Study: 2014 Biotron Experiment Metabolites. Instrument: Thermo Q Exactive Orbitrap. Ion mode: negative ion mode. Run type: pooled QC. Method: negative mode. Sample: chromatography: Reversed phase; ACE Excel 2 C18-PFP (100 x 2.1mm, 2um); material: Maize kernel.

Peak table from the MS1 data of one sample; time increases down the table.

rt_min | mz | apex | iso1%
0.76 | 217.0053 | 6.3e4 | -
0.76 | 255.9841 | 5.7e4 | -
0.76 | 256.8608 | 5.7e4 | -
0.76 | 416.9162 | 5.6e4 | -
0.76 | 169.9859 | 5.2e4 | -
0.76 | 360.8532 | 5.0e4 | -
0.76 | 148.9494 | 4.9e4 | -
0.76 | 294.9111 | 4.2e4 | -
0.76 | 266.9788 | 4.0e5 | -
0.76 | 172.8991 | 3.4e5 | -
0.76 | 237.9730 | 2.2e5 | -
0.76 | 204.9784 | 2.0e5 | -
0.76 | 318.1300 | 1.8e5 | -
0.76 | 288.0605 | 1.7e5 | -
0.76 | 306.8347 | 1.6e5 | -
0.76 | 275.0280 | 1.4e5 | -
0.76 | 140.0118 | 1.3e5 | -
0.76 | 157.0617 | 1.1e5 | -
0.76 | 134.9432 | 1.1e5 | -
0.76 | 441.8516 | 9.8e4 | -
0.76 | 468.8882 | 8.9e4 | -
0.76 | 255.9454 | 8.8e4 | -
0.76 | 145.0981 | 8.4e4 | -
0.76 | 223.9939 | 8.1e4 | -
0.76 | 402.9116 | 7.8e4 | -
0.76 | 251.0050 | 7.2e4 | -
0.76 | 206.9758 | 6.5e4 | -
0.76 | 189.0046 | 6.4e4 | -
0.76 | 155.0591 | 6.1e4 | -
0.76 | 327.8802 | 6.0e4 | -
0.76 | 407.0138 | 4.5e4 | -
0.77 | 305.9183 | 4.7e5 | -
0.77 | 215.9914 | 4.6e5 | -
0.77 | 142.9749 | 3.7e5 | -
0.77 | 74.0241 | 2.9e5 | -
0.77 | 154.9281 | 2.7e5 | -
0.77 | 243.9185 | 2.4e5 | -
0.77 | 289.9445 | 2.3e5 | -
0.77 | 365.9397 | 2.1e5 | -
0.77 | 492.9312 | 2.1e5 | -
